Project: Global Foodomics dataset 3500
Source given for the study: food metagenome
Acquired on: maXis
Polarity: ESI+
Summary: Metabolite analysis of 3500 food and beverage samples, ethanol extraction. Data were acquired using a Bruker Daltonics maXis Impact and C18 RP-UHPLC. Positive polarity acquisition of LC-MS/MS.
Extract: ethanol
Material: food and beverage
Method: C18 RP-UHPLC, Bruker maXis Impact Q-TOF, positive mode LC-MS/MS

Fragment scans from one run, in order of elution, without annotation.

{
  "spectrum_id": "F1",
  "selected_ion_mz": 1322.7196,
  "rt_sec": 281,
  "mz_values": [298.172, 342.177, 397.241, 398.245, 455.261, 468.311, 478.299, 496.307, 497.312, 583.317, 584.320, 593.359, 682.382, 827.420, 828.425, 829.427, 926.487, 950.561, 951.560, 1078.619, 1079.625, 1322.720],
  "intensity_values": [67, 34, 202, 39, 68, 37, 34, 303, 89, 213, 58, 62, 34, 999, 437, 137, 79, 79, 41, 142, 90, 893]
}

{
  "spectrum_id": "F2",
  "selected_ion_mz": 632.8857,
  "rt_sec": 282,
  "mz_values": [70.067, 72.082, 86.097, 155.080, 183.148, 185.163, 186.166, 211.142, 213.158, 245.184, 342.236, 376.212, 390.724, 404.724, 405.224, 410.247, 448.275, 461.265, 461.765, 462.269, 510.798, 511.299],
  "intensity_values": [134, 103, 230, 117, 539, 999, 119, 309, 368, 99, 468, 123, 102, 336, 159, 115, 104, 179, 105, 128, 261, 179]
}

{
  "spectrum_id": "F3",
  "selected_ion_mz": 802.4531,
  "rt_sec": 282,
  "mz_values": [119.080, 129.101, 169.132, 197.127, 226.154, 227.102, 230.111, 263.135, 296.193, 298.174, 331.158, 342.177, 395.262, 397.241, 455.259, 471.324, 496.308, 549.318, 583.319, 626.343, 707.401, 725.411],
  "intensity_values": [207, 154, 187, 443, 372, 234, 999, 240, 596, 163, 616, 170, 239, 228, 180, 463, 162, 202, 361, 166, 157, 214]
}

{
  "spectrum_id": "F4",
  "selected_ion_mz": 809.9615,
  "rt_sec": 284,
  "mz_values": [169.132, 183.148, 197.126, 211.143, 212.102, 230.111, 240.096, 258.106, 310.210, 338.131, 342.236, 409.207, 437.199, 454.227, 567.307, 681.411, 681.914, 682.414, 800.954, 801.456, 801.958, 809.961],
  "intensity_values": [692, 234, 542, 237, 224, 624, 308, 743, 208, 277, 567, 203, 378, 227, 243, 768, 564, 292, 473, 447, 278, 999]
}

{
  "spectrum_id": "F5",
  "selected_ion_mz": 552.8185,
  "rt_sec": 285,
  "mz_values": [86.097, 136.075, 137.078, 193.095, 194.099, 214.153, 215.137, 221.090, 240.096, 242.148, 243.132, 253.164, 258.106, 271.174, 288.200, 334.173, 353.179, 371.190, 384.257, 401.284, 514.366, 529.341],
  "intensity_values": [247, 866, 85, 999, 119, 57, 102, 316, 89, 52, 111, 72, 158, 130, 205, 74, 64, 168, 52, 200, 183, 87]
}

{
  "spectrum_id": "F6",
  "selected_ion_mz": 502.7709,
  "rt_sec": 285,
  "mz_values": [70.066, 72.082, 120.080, 121.083, 141.102, 166.085, 169.096, 171.148, 199.106, 199.142, 217.132, 218.135, 227.100, 245.126, 265.151, 270.178, 296.158, 316.162, 326.168, 367.231, 374.168, 471.218],
  "intensity_values": [115, 191, 999, 115, 164, 670, 317, 589, 398, 520, 804, 129, 935, 668, 127, 226, 111, 185, 332, 163, 127, 296]
}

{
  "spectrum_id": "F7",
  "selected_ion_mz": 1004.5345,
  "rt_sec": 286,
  "mz_values": [217.132, 227.101, 245.126, 270.178, 316.162, 326.168, 367.231, 471.220, 486.303, 491.245, 492.249, 514.297, 570.287, 735.364, 736.367, 737.370, 740.389, 806.400, 807.402, 839.457, 840.460, 1004.534],
  "intensity_values": [95, 211, 112, 89, 82, 303, 80, 156, 90, 999, 275, 160, 191, 861, 386, 99, 91, 273, 121, 180, 90, 705]
}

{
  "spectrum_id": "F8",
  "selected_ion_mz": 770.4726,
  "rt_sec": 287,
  "mz_values": [199.142, 245.126, 279.167, 342.178, 360.188, 376.219, 473.271, 474.274, 475.277, 572.338, 770.472],
  "intensity_values": [81, 38, 33, 33, 33, 123, 999, 282, 44, 55, 70]
}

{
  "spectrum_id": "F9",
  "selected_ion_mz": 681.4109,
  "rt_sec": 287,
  "mz_values": [70.066, 86.097, 169.132, 170.135, 183.147, 185.163, 197.126, 198.129, 211.142, 310.209, 342.235, 367.231, 404.722, 461.264, 496.798, 510.798, 511.299, 559.323, 559.824, 615.865, 616.367, 681.411],
  "intensity_values": [86, 50, 999, 104, 180, 74, 671, 88, 141, 147, 215, 89, 42, 52, 42, 154, 87, 99, 68, 96, 72, 484]
}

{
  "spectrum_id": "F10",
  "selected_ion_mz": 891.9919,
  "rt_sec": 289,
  "mz_values": [136.075, 169.132, 181.095, 183.148, 197.127, 211.142, 258.106, 264.131, 275.100, 292.126, 293.129, 310.209, 342.235, 421.167, 422.170, 617.287, 681.411, 681.912, 682.414, 730.369, 745.931, 891.992],
  "intensity_values": [437, 159, 284, 101, 152, 116, 106, 87, 133, 798, 132, 86, 352, 600, 134, 122, 321, 252, 106, 179, 109, 999]
}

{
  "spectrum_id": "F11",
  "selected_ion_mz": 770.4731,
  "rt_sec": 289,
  "mz_values": [197.126, 199.142, 245.126, 279.168, 342.177, 360.189, 376.219, 473.271, 474.274, 475.277, 572.339, 770.473],
  "intensity_values": [31, 75, 38, 32, 33, 32, 119, 999, 279, 42, 54, 73]
}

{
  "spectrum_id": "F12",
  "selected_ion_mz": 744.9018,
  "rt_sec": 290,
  "mz_values": [70.066, 169.131, 170.134, 197.126, 229.151, 230.154, 310.208, 338.130, 339.133, 409.202, 410.206, 410.243, 437.197, 438.200, 526.808, 550.279, 607.300, 624.866, 625.368, 683.389, 686.387, 711.382],
  "intensity_values": [112, 787, 86, 215, 999, 138, 60, 619, 113, 493, 123, 62, 651, 163, 62, 157, 76, 139, 109, 53, 116, 73]
}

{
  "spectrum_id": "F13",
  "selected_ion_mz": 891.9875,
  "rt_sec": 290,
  "mz_values": [136.074, 169.131, 181.095, 183.147, 197.126, 211.141, 258.104, 264.130, 275.098, 292.125, 293.128, 310.208, 342.234, 421.166, 422.169, 617.284, 681.408, 681.910, 682.409, 730.365, 745.928, 891.988],
  "intensity_values": [591, 192, 348, 143, 183, 159, 146, 112, 179, 999, 171, 120, 483, 726, 180, 138, 348, 248, 125, 189, 102, 945]
}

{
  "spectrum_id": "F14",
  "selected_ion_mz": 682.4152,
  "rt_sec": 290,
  "mz_values": [86.096, 169.131, 183.146, 185.162, 197.127, 211.141, 213.157, 231.167, 342.235, 404.722, 405.221, 441.302, 448.273, 461.264, 461.763, 462.269, 462.768, 510.797, 511.297, 567.336, 567.838, 623.874],
  "intensity_values": [387, 384, 511, 999, 223, 500, 458, 818, 216, 293, 188, 261, 201, 314, 157, 294, 176, 798, 438, 303, 304, 183]
}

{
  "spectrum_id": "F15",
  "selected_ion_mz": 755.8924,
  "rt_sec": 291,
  "mz_values": [70.066, 169.131, 197.126, 229.151, 230.154, 263.135, 338.130, 360.186, 361.189, 409.203, 410.208, 437.197, 438.200, 550.278, 625.367, 635.857, 636.357, 686.390, 699.352, 699.853, 751.429, 755.892],
  "intensity_values": [39, 189, 47, 266, 28, 153, 113, 353, 79, 98, 31, 153, 32, 40, 31, 44, 40, 28, 85, 59, 31, 999]
}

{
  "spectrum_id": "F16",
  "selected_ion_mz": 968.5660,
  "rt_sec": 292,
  "mz_values": [298.172, 376.218, 397.239, 398.242, 468.311, 473.269, 474.272, 475.274, 478.296, 496.306, 497.309, 572.336, 593.357, 968.566],
  "intensity_values": [77, 38, 219, 51, 46, 999, 281, 45, 33, 312, 84, 69, 35, 439]
}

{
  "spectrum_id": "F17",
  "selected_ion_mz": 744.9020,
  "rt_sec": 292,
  "mz_values": [70.066, 155.078, 169.131, 170.134, 197.125, 229.151, 230.154, 241.079, 338.130, 339.134, 367.227, 409.202, 410.204, 437.196, 438.199, 550.279, 624.867, 625.371, 686.391, 687.391, 741.937, 742.433],
  "intensity_values": [86, 72, 752, 87, 232, 999, 121, 64, 632, 117, 61, 513, 148, 669, 166, 129, 119, 111, 82, 60, 64, 82]
}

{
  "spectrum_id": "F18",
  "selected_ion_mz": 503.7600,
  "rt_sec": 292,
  "mz_values": [120.079, 155.078, 294.143, 303.147, 323.160, 328.672, 342.669, 351.673, 352.175, 352.674, 396.696, 402.204, 402.704, 403.210, 425.206, 425.708, 426.208, 447.219, 481.747, 482.249, 482.752, 503.760],
  "intensity_values": [159, 44, 42, 86, 49, 92, 104, 882, 391, 102, 83, 360, 179, 46, 999, 527, 151, 71, 603, 341, 108, 113]
}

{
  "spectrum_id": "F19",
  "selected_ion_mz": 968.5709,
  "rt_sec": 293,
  "mz_values": [296.193, 298.173, 369.246, 376.219, 397.241, 398.244, 468.314, 473.271, 474.274, 475.276, 478.298, 496.308, 497.311, 572.339, 593.360, 968.571],
  "intensity_values": [33, 89, 33, 42, 242, 54, 47, 999, 279, 44, 35, 303, 87, 64, 35, 335]
}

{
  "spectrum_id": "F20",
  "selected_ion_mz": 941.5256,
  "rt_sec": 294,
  "mz_values": [136.074, 181.095, 197.127, 211.142, 231.168, 258.105, 275.100, 292.126, 293.129, 421.168, 422.170, 441.303, 615.865, 617.287, 730.370, 730.944, 731.445, 825.945, 826.446, 882.486, 882.987, 941.526],
  "intensity_values": [288, 183, 98, 93, 116, 93, 100, 600, 106, 539, 128, 225, 91, 129, 196, 184, 163, 158, 137, 117, 123, 999]
}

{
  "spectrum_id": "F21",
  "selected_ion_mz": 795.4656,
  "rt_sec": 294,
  "mz_values": [169.132, 183.147, 197.127, 199.105, 209.090, 211.142, 227.100, 231.167, 280.163, 308.158, 326.168, 393.245, 421.240, 439.251, 441.302, 478.261, 496.271, 566.313, 680.384, 736.926, 737.426, 795.464],
  "intensity_values": [157, 257, 150, 286, 235, 254, 244, 468, 382, 184, 319, 280, 178, 234, 415, 174, 159, 149, 221, 166, 145, 999]
}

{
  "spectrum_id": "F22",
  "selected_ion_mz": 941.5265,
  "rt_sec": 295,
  "mz_values": [136.074, 169.132, 181.095, 197.127, 211.142, 231.168, 275.100, 292.126, 293.129, 421.168, 422.171, 441.303, 615.864, 617.287, 730.370, 730.946, 731.446, 825.945, 826.446, 882.486, 882.987, 941.526],
  "intensity_values": [298, 97, 192, 104, 87, 105, 95, 584, 94, 490, 118, 218, 88, 118, 173, 192, 169, 130, 119, 106, 112, 999]
}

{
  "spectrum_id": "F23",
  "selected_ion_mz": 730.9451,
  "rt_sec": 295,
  "mz_values": [70.066, 169.132, 170.135, 183.148, 197.127, 198.130, 211.142, 231.168, 310.210, 367.231, 441.303, 510.797, 511.301, 559.324, 559.826, 560.328, 615.865, 616.368, 616.870, 672.407, 672.908, 730.946],
  "intensity_values": [86, 999, 107, 146, 790, 99, 111, 235, 194, 129, 138, 252, 151, 270, 205, 82, 299, 207, 86, 187, 193, 564]
}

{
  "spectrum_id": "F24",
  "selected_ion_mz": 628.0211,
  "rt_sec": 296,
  "mz_values": [70.066, 86.097, 118.085, 136.075, 137.077, 169.131, 181.095, 183.148, 197.127, 211.142, 227.100, 231.169, 258.106, 264.133, 275.100, 292.127, 293.128, 310.209, 421.168, 422.174, 510.800, 617.286],
  "intensity_values": [103, 274, 106, 999, 74, 267, 539, 126, 157, 88, 62, 397, 128, 102, 162, 685, 125, 80, 322, 73, 78, 75]
}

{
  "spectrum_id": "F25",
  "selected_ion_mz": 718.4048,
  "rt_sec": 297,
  "mz_values": [197.127, 199.107, 227.100, 228.103, 243.132, 261.143, 296.195, 297.185, 298.174, 342.179, 358.195, 359.198, 397.241, 398.243, 427.265, 455.262, 472.290, 496.309, 497.312, 555.328, 583.318, 584.321],
  "intensity_values": [99, 300, 421, 75, 174, 118, 79, 95, 233, 174, 999, 211, 352, 95, 73, 189, 80, 369, 92, 79, 368, 138]
}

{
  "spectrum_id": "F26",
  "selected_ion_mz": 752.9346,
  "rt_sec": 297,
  "mz_values": [126.054, 129.103, 183.148, 195.111, 197.129, 211.141, 226.116, 263.137, 264.140, 296.197, 308.193, 360.189, 361.192, 409.246, 459.258, 537.298, 620.339, 638.348, 751.395],
  "intensity_values": [47, 46, 39, 31, 32, 37, 36, 437, 82, 37, 44, 999, 206, 38, 35, 35, 34, 44, 85]
}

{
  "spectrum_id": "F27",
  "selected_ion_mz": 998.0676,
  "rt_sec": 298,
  "mz_values": [101.071, 211.142, 231.169, 245.111, 249.158, 258.106, 277.151, 292.126, 405.210, 421.168, 441.303, 534.251, 535.256, 730.369, 730.948, 731.446, 843.453, 882.488, 882.988, 939.030, 939.529, 998.067],
  "intensity_values": [117, 101, 109, 187, 191, 330, 143, 93, 438, 120, 244, 445, 125, 113, 148, 106, 182, 121, 132, 97, 103, 999]
}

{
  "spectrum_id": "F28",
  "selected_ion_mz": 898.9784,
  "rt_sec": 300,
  "mz_values": [197.127, 227.101, 230.112, 263.140, 296.195, 331.158, 340.184, 395.262, 455.261, 489.233, 490.236, 496.308, 527.277, 583.318, 584.322, 608.335, 626.345, 707.402, 708.401, 725.412, 726.415, 809.411],
  "intensity_values": [127, 479, 281, 171, 282, 298, 306, 223, 175, 719, 183, 149, 131, 689, 247, 146, 366, 404, 191, 999, 420, 168]
}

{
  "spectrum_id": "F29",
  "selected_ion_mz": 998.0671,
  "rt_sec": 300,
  "mz_values": [101.071, 136.075, 211.142, 245.110, 249.158, 258.106, 277.152, 292.126, 405.210, 406.212, 421.167, 441.303, 534.251, 535.256, 730.368, 730.943, 731.448, 843.454, 882.486, 882.988, 939.529, 998.067],
  "intensity_values": [155, 159, 126, 135, 264, 392, 208, 117, 546, 117, 133, 332, 576, 188, 148, 187, 131, 164, 136, 124, 115, 999]
}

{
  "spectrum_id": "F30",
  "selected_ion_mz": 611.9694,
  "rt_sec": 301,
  "mz_values": [70.067, 119.081, 140.070, 150.056, 155.080, 169.132, 195.076, 197.127, 199.107, 202.117, 212.101, 213.086, 230.112, 231.114, 296.193, 298.173, 331.159, 494.265, 522.776, 555.246, 607.313, 607.813],
  "intensity_values": [105, 520, 132, 155, 101, 401, 342, 403, 98, 220, 100, 165, 999, 137, 226, 105, 227, 129, 122, 157, 213, 173]
}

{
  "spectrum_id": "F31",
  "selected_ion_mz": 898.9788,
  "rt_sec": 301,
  "mz_values": [197.127, 227.101, 230.111, 263.140, 296.194, 331.158, 340.184, 395.262, 455.262, 489.234, 490.236, 496.309, 527.278, 583.318, 584.322, 608.334, 626.345, 707.401, 708.400, 725.412, 726.415, 809.412],
  "intensity_values": [178, 582, 359, 204, 359, 348, 342, 266, 225, 792, 195, 166, 161, 797, 267, 162, 392, 405, 190, 999, 407, 171]
}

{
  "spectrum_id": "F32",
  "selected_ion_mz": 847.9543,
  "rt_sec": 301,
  "mz_values": [197.126, 199.106, 227.100, 230.111, 263.140, 296.194, 340.183, 395.262, 409.205, 426.231, 455.262, 489.233, 490.236, 508.274, 525.298, 583.319, 584.322, 606.354, 607.349, 624.365, 625.368, 809.411],
  "intensity_values": [212, 196, 818, 205, 252, 432, 454, 301, 218, 158, 244, 999, 250, 216, 426, 767, 266, 371, 177, 887, 349, 181]
}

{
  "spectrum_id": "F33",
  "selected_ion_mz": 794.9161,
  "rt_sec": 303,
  "mz_values": [169.132, 171.112, 197.127, 199.106, 227.100, 263.140, 296.194, 298.173, 299.177, 340.183, 369.246, 397.241, 398.243, 455.262, 468.314, 489.233, 490.238, 496.309, 497.312, 583.318, 584.321, 794.916],
  "intensity_values": [170, 187, 256, 547, 643, 230, 301, 944, 169, 288, 210, 999, 253, 178, 168, 575, 151, 848, 237, 420, 155, 414]
}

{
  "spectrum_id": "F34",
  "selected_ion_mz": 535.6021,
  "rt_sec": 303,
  "mz_values": [70.066, 72.081, 150.058, 153.101, 169.133, 171.111, 171.147, 197.126, 199.107, 199.142, 396.210, 410.184, 424.183, 424.686, 445.741, 489.732, 501.923, 502.259, 509.255, 509.752, 523.250, 523.756],
  "intensity_values": [286, 174, 181, 164, 999, 314, 501, 452, 245, 246, 161, 230, 235, 166, 265, 150, 201, 211, 322, 147, 268, 174]
}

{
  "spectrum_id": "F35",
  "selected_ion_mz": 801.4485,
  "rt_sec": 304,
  "mz_values": [70.066, 169.132, 183.148, 197.127, 211.142, 338.132, 339.137, 342.236, 343.240, 409.205, 410.207, 437.199, 438.201, 550.282, 551.288, 607.303, 681.411, 681.912, 711.390, 780.885, 781.387, 799.474],
  "intensity_values": [100, 750, 357, 213, 293, 633, 127, 618, 118, 663, 133, 999, 233, 304, 101, 130, 155, 142, 110, 148, 134, 108]
}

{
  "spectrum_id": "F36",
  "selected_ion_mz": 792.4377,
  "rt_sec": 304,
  "mz_values": [169.132, 171.112, 197.127, 199.106, 227.100, 263.141, 296.195, 298.174, 299.176, 340.183, 369.246, 395.260, 397.241, 398.244, 455.261, 468.313, 489.233, 496.309, 497.312, 547.268, 583.317, 584.323],
  "intensity_values": [163, 240, 327, 527, 655, 209, 317, 863, 138, 258, 212, 143, 999, 248, 212, 154, 561, 754, 188, 127, 341, 144]
}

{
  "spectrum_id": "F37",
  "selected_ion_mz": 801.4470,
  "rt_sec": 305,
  "mz_values": [70.067, 169.132, 183.147, 197.127, 211.142, 310.208, 338.132, 339.134, 342.236, 343.238, 409.204, 410.207, 437.198, 438.202, 550.281, 551.283, 583.352, 607.303, 681.411, 681.913, 711.386, 799.472],
  "intensity_values": [107, 797, 334, 229, 280, 91, 702, 121, 634, 160, 636, 165, 999, 233, 295, 96, 97, 145, 159, 132, 102, 111]
}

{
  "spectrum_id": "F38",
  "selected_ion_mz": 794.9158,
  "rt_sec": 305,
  "mz_values": [86.096, 120.080, 129.103, 136.076, 169.132, 183.146, 197.126, 199.107, 226.116, 226.151, 227.099, 296.193, 298.172, 299.178, 340.184, 397.241, 455.259, 489.233, 496.308, 497.315, 583.320, 794.917],
  "intensity_values": [403, 315, 276, 270, 445, 282, 538, 620, 212, 275, 718, 394, 999, 232, 376, 970, 232, 587, 554, 216, 465, 284]
}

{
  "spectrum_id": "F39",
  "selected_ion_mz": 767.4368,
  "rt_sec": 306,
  "mz_values": [70.066, 166.084, 199.105, 217.131, 227.100, 228.102, 245.125, 265.153, 298.173, 326.167, 327.172, 448.786, 449.285, 471.221, 491.245, 492.247, 629.405, 635.364, 635.865, 728.476, 729.478, 735.364],
  "intensity_values": [93, 112, 284, 93, 999, 118, 104, 270, 138, 563, 81, 265, 105, 128, 671, 188, 115, 129, 126, 293, 107, 113]
}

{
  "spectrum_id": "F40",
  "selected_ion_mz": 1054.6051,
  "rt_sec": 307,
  "mz_values": [136.075, 183.147, 199.178, 227.173, 244.127, 258.106, 292.126, 341.179, 390.235, 395.225, 421.167, 441.302, 518.292, 526.263, 534.253, 619.339, 647.333, 648.336, 813.469, 939.527, 956.535, 1054.609],
  "intensity_values": [183, 106, 117, 255, 335, 115, 264, 375, 122, 110, 235, 245, 175, 118, 149, 118, 487, 180, 113, 105, 117, 999]
}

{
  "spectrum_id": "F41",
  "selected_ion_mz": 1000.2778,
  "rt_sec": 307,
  "mz_values": [86.096, 120.080, 136.074, 169.132, 183.146, 197.126, 231.168, 292.127, 323.167, 421.169, 441.302, 640.359, 730.944, 731.446, 908.508, 908.844, 957.533, 957.867, 958.200, 995.226, 995.559, 995.897],
  "intensity_values": [560, 514, 999, 765, 414, 647, 861, 550, 452, 403, 544, 841, 434, 437, 581, 484, 668, 563, 440, 589, 634, 505]
}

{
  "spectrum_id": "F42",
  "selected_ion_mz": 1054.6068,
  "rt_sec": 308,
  "mz_values": [136.075, 183.147, 201.121, 227.173, 244.127, 245.123, 278.149, 292.129, 296.157, 323.168, 341.180, 377.216, 390.235, 395.227, 421.168, 441.302, 526.264, 647.332, 673.329, 813.469, 997.531, 1054.608],
  "intensity_values": [212, 223, 206, 250, 920, 220, 247, 346, 264, 240, 999, 223, 224, 304, 265, 240, 375, 528, 246, 310, 189, 771]
}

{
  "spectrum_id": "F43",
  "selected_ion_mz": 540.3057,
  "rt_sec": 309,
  "mz_values": [70.066, 120.080, 132.101, 169.132, 197.126, 217.132, 245.127, 279.167, 292.126, 296.193, 310.137, 342.178, 376.220, 381.209, 395.262, 396.264, 409.204, 473.272, 474.275, 480.277, 492.315, 508.272],
  "intensity_values": [281, 294, 201, 751, 418, 288, 208, 243, 212, 601, 427, 331, 337, 434, 643, 200, 792, 999, 290, 188, 345, 554]
}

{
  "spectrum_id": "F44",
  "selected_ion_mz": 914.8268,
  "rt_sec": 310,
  "mz_values": [199.106, 226.116, 227.100, 249.124, 296.195, 326.167, 340.159, 342.177, 346.210, 453.241, 455.260, 473.271, 474.274, 475.218, 476.220, 583.318, 584.320, 635.342, 638.345, 653.355, 654.361, 908.476],
  "intensity_values": [233, 166, 609, 281, 184, 513, 359, 224, 191, 610, 351, 984, 210, 999, 210, 871, 351, 260, 298, 865, 283, 179]
}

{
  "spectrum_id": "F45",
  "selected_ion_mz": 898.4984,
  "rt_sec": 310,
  "mz_values": [86.097, 136.075, 169.133, 183.147, 197.127, 211.141, 226.117, 231.168, 292.125, 340.159, 453.240, 475.217, 538.333, 566.324, 668.354, 741.889, 742.393, 798.431, 798.932, 799.437, 854.970, 855.472],
  "intensity_values": [404, 435, 511, 422, 420, 454, 493, 699, 369, 599, 999, 421, 376, 791, 416, 511, 474, 792, 587, 353, 595, 584]
}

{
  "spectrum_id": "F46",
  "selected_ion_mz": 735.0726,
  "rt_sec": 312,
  "mz_values": [120.080, 150.057, 183.148, 199.106, 211.141, 217.132, 227.101, 245.126, 249.125, 326.168, 342.176, 424.744, 455.261, 472.286, 475.217, 486.268, 523.813, 555.325, 583.318, 584.322, 638.343, 733.417],
  "intensity_values": [165, 473, 188, 277, 250, 165, 573, 249, 356, 230, 361, 191, 457, 214, 303, 170, 186, 160, 999, 380, 175, 135]
}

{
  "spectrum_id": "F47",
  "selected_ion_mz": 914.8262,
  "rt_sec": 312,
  "mz_values": [199.106, 226.116, 227.101, 249.125, 296.194, 326.167, 340.159, 342.180, 453.242, 455.258, 473.272, 475.217, 476.221, 583.316, 584.321, 620.338, 635.341, 638.347, 653.354, 654.360, 809.417, 908.480],
  "intensity_values": [243, 302, 676, 307, 236, 477, 443, 339, 571, 322, 999, 904, 294, 959, 276, 341, 256, 389, 679, 239, 251, 226]
}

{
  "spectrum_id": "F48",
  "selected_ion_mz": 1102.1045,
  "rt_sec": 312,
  "mz_values": [199.104, 227.100, 249.125, 326.168, 327.171, 342.178, 455.261, 472.289, 475.218, 476.221, 477.219, 583.318, 584.320, 603.275, 751.430, 809.412, 908.478, 1046.616, 1047.620, 1057.528, 1058.532, 1059.533],
  "intensity_values": [56, 318, 67, 322, 53, 79, 98, 50, 999, 224, 85, 354, 118, 82, 106, 60, 54, 102, 49, 385, 223, 100]
}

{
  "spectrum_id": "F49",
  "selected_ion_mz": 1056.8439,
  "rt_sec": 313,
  "mz_values": [120.080, 136.075, 169.132, 185.164, 197.127, 213.158, 231.168, 258.105, 292.127, 310.210, 421.168, 441.304, 657.368, 730.946, 731.447, 731.948, 744.084, 781.780, 921.501, 921.831, 922.166, 922.503],
  "intensity_values": [387, 819, 962, 470, 781, 444, 809, 425, 488, 811, 484, 807, 363, 999, 817, 382, 373, 371, 609, 639, 561, 438]
}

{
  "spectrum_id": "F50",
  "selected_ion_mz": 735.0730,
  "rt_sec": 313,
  "mz_values": [72.082, 120.079, 150.056, 199.105, 211.143, 217.132, 227.100, 245.126, 249.125, 308.193, 326.166, 342.176, 424.744, 427.266, 455.259, 472.285, 475.218, 555.322, 583.317, 584.319, 638.343, 650.380],
  "intensity_values": [141, 150, 411, 304, 214, 220, 526, 219, 342, 145, 202, 368, 200, 176, 444, 205, 378, 142, 999, 328, 163, 143]
}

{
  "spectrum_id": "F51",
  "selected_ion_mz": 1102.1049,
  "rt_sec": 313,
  "mz_values": [199.107, 227.100, 249.124, 326.169, 327.169, 342.178, 455.261, 475.217, 476.221, 477.218, 583.318, 584.320, 603.273, 638.340, 751.429, 752.434, 908.477, 1046.617, 1047.616, 1057.529, 1058.530, 1059.538],
  "intensity_values": [61, 321, 65, 290, 54, 81, 106, 999, 240, 81, 354, 133, 92, 51, 111, 51, 55, 90, 51, 359, 204, 84]
}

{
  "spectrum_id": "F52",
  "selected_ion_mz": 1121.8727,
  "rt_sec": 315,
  "mz_values": [120.080, 136.075, 169.132, 185.163, 197.127, 213.158, 231.169, 258.106, 292.126, 310.210, 421.170, 441.304, 730.944, 731.447, 744.072, 744.405, 830.790, 1008.200, 1008.535, 1008.871, 1009.206, 1094.665],
  "intensity_values": [700, 667, 955, 569, 875, 665, 665, 446, 522, 826, 709, 919, 999, 929, 501, 463, 456, 457, 620, 460, 416, 447]
}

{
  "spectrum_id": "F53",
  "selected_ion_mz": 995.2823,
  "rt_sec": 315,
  "mz_values": [136.074, 185.163, 197.127, 199.106, 213.158, 227.101, 249.125, 296.195, 308.194, 326.168, 342.180, 455.261, 475.218, 476.221, 583.319, 584.322, 638.345, 809.413, 908.481, 944.501, 945.001, 945.505],
  "intensity_values": [185, 178, 202, 184, 273, 631, 255, 304, 184, 467, 266, 371, 999, 227, 961, 333, 354, 182, 225, 257, 272, 180]
}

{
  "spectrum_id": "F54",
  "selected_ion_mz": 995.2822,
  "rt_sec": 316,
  "mz_values": [136.074, 169.133, 197.126, 199.106, 213.157, 227.101, 249.124, 296.194, 326.168, 342.180, 376.220, 455.261, 475.218, 476.220, 583.318, 584.322, 620.334, 638.344, 809.412, 908.480, 944.500, 945.002],
  "intensity_values": [189, 197, 204, 197, 338, 631, 286, 324, 431, 264, 187, 328, 999, 235, 999, 345, 187, 408, 185, 214, 262, 242]
}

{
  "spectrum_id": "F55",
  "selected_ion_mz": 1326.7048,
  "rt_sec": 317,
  "mz_values": [227.100, 249.123, 326.168, 342.178, 455.261, 475.217, 476.220, 477.218, 555.327, 583.318, 584.323, 603.274, 638.343, 682.384, 944.500, 945.001, 945.501, 1032.601, 1033.599, 1057.528, 1058.527, 1059.530],
  "intensity_values": [285, 69, 310, 63, 102, 999, 214, 63, 62, 469, 179, 75, 98, 54, 103, 111, 68, 114, 56, 294, 164, 61]
}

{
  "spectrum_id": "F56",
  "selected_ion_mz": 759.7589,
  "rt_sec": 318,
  "mz_values": [70.066, 86.097, 120.080, 136.074, 169.134, 183.149, 211.142, 231.169, 233.163, 234.168, 249.157, 258.109, 261.157, 262.161, 292.127, 374.239, 421.167, 441.306, 741.937, 742.441, 742.936, 749.919],
  "intensity_values": [111, 290, 566, 283, 134, 166, 108, 582, 999, 170, 163, 104, 816, 135, 141, 284, 82, 100, 206, 158, 99, 82]
}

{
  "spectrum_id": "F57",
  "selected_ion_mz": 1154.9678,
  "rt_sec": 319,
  "mz_values": [292.126, 421.170, 441.303, 519.258, 604.310, 604.812, 677.844, 678.346, 730.944, 731.448, 734.386, 734.885, 735.386, 790.926, 791.429, 1001.006, 1001.508, 1002.008, 1094.664, 1151.681, 1152.687, 1154.972],
  "intensity_values": [345, 381, 698, 477, 999, 589, 881, 436, 590, 682, 820, 635, 313, 622, 442, 729, 669, 470, 399, 726, 429, 315]
}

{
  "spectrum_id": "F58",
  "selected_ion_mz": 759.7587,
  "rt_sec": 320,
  "mz_values": [86.097, 101.070, 120.080, 136.075, 181.094, 183.149, 211.142, 227.106, 231.168, 233.163, 234.167, 258.106, 261.157, 262.159, 292.128, 374.242, 375.238, 421.171, 473.271, 741.935, 742.428, 742.934],
  "intensity_values": [372, 108, 746, 304, 119, 148, 125, 98, 403, 883, 184, 170, 999, 213, 196, 248, 103, 143, 305, 167, 204, 150]
}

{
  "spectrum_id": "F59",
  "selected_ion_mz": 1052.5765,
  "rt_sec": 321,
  "mz_values": [199.106, 217.131, 227.101, 245.125, 265.153, 298.174, 326.168, 327.172, 471.220, 473.233, 491.245, 492.252, 493.248, 542.265, 550.310, 570.284, 641.324, 735.366, 736.368, 806.400, 807.402, 1052.568],
  "intensity_values": [129, 94, 477, 126, 139, 99, 427, 97, 199, 73, 999, 225, 65, 98, 70, 205, 91, 588, 227, 337, 183, 84]
}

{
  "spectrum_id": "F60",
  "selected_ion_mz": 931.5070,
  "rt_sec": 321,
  "mz_values": [70.067, 86.096, 120.080, 136.074, 143.117, 169.132, 183.148, 197.127, 211.142, 231.168, 245.114, 261.119, 296.195, 340.157, 441.304, 583.319, 649.317, 649.814, 722.849, 734.364, 779.892, 835.937],
  "intensity_values": [383, 355, 340, 477, 556, 362, 387, 598, 360, 999, 534, 367, 300, 345, 325, 354, 510, 306, 318, 356, 307, 300]
}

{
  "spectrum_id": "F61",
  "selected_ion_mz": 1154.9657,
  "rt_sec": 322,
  "mz_values": [323.171, 392.191, 395.225, 410.197, 441.303, 491.257, 509.266, 519.257, 526.265, 533.304, 604.306, 640.358, 641.365, 677.841, 730.942, 734.385, 734.884, 790.922, 840.473, 1001.010, 1001.515, 1151.684],
  "intensity_values": [475, 444, 375, 380, 274, 408, 258, 328, 310, 240, 383, 999, 306, 358, 384, 375, 241, 246, 441, 326, 240, 339]
}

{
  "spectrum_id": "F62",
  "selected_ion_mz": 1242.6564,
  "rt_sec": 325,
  "mz_values": [227.100, 326.167, 340.158, 342.179, 395.264, 409.243, 455.264, 475.218, 476.218, 583.319, 584.320, 638.342, 639.346, 772.394, 818.423, 818.924, 933.535, 1032.601, 1033.599, 1057.530, 1058.528, 1183.612],
  "intensity_values": [271, 335, 213, 118, 105, 106, 167, 999, 156, 594, 183, 279, 84, 95, 176, 138, 90, 239, 129, 312, 184, 126]
}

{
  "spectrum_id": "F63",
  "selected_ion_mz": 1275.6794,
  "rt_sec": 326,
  "mz_values": [227.101, 326.168, 340.160, 342.178, 409.243, 455.261, 475.218, 476.222, 537.298, 583.320, 584.322, 603.274, 638.347, 639.351, 867.955, 868.458, 933.533, 1032.598, 1033.602, 1057.532, 1058.533, 1059.534],
  "intensity_values": [252, 263, 96, 87, 90, 139, 999, 212, 101, 589, 200, 95, 245, 88, 105, 86, 98, 229, 132, 340, 177, 93]
}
